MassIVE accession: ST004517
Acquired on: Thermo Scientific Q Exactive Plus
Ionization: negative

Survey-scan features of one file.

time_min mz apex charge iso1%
8.16 275.140 7.6e4 1 18
8.16 543.224 7.1e4 1 43
8.18 793.431 2.1e5 1 36
8.18 457.210 1.8e5 - -
8.20 359.114 2.9e5 1 22
8.22 347.150 1.3e5 1 21
8.22 209.080 2.1e5 1 10
8.22 125.097 8.5e4 - -
8.22 886.502 7.9e4 - -
8.24 220.098 1.8e5 1 13
8.24 197.808 1.2e5 - -
8.24 195.811 1.0e5 - -
8.24 478.210 9.4e4 1 30
8.24 343.140 8.5e4 1 15
8.24 883.491 7.7e4 1 50
8.25 916.551 2.1e5 1 45
8.25 99.948 7.9e4 - -
8.26 303.135 2.9e5 1 17
8.26 455.251 9.7e4 1 27
8.27 335.162 4.8e5 1 17
8.27 173.082 4.5e5 1 9
8.27 428.194 1.6e5 1 36
8.27 259.145 9.6e4 1 16
8.28 361.130 6.8e5 1 20
8.28 461.185 5.7e5 1 22
8.28 477.264 4.0e5 1 25
8.28 424.125 1.1e5 1 21
8.28 913.539 3.9e5 1 45
8.28 930.531 7.1e4 1 36
8.30 631.318 1.3e5 1 30
8.30 529.339 9.3e4 1 31
8.30 280.976 9.2e4 1 11
8.30 203.033 8.0e4 - -
8.31 273.171 3.6e5 1 14
8.31 431.211 2.6e5 1 22
8.31 135.045 1.7e5 1 9
8.31 239.129 9.0e4 - -
8.31 91.055 7.4e4 - -
8.31 146.966 6.6e5 - -
8.31 214.880 2.9e5 - -
8.32 445.190 9.5e5 1 24
8.32 355.104 5.7e5 1 17
8.32 503.280 2.4e5 1 27
8.32 473.277 1.7e5 1 28
8.32 557.183 8.8e4 1 26
8.33 245.140 2.9e5 1 14
8.33 837.483 1.7e5 1 42
8.35 385.151 5.8e5 1 19
8.35 238.078 2.1e5 - -
8.35 359.078 1.0e5 1 21
8.37 428.194 1.8e5 - -
8.37 361.166 8.3e4 1 25
8.38 867.531 9.6e5 1 44
8.38 400.144 1.3e5 - -
8.38 273.041 1.2e5 1 14
8.39 431.156 2.5e5 1 20
8.39 960.561 1.9e5 1 40
8.39 104.840 8.1e4 - -
8.39 927.519 7.9e4 1 45
8.40 347.114 1.7e5 1 18
8.43 957.550 3.4e5 1 46
8.43 243.124 1.5e5 1 15
8.43 482.287 9.8e4 1 25
8.44 716.218 4.2e5 1 38
8.44 545.258 2.7e5 1 27
8.44 528.268 1.7e5 1 30
8.46 501.264 4.2e5 1 24
8.46 431.211 2.1e5 1 23
8.46 445.135 1.3e5 1 17
8.46 151.040 3.2e5 1 9
8.47 146.966 7.5e5 - -
8.47 881.511 1.7e5 1 43
8.48 675.345 1.2e5 1 33
8.49 174.056 8.0e4 - -
8.50 273.171 2.1e5 1 16
8.50 431.099 1.5e5 1 22
8.51 911.560 8.5e5 1 43
8.51 384.149 3.6e5 - -
8.51 352.155 8.7e4 2 35
8.51 545.200 8.6e4 1 24
8.52 414.123 4.0e5 1 21
8.52 1004.589 1.3e5 1 51
8.52 197.808 1.1e5 - -
8.52 195.811 9.0e4 - -
8.53 375.145 2.0e5 1 20
8.53 429.195 7.5e4 1 22
8.53 971.530 7.1e4 1 46
8.56 461.185 1.7e5 1 24
8.57 1001.578 3.2e5 1 50
8.57 464.223 2.5e5 1 25
8.61 146.966 6.7e5 - -
8.61 429.177 5.7e5 1 21
8.61 399.130 5.2e5 1 19
8.61 466.235 2.1e5 1 28
8.62 925.540 1.5e5 1 51
8.63 387.109 6.1e5 1 22
8.63 431.098 1.2e5 1 24
8.64 1048.617 1.2e5 1 54
8.65 955.570 6.8e5 1 51
8.65 475.182 4.4e5 1 25
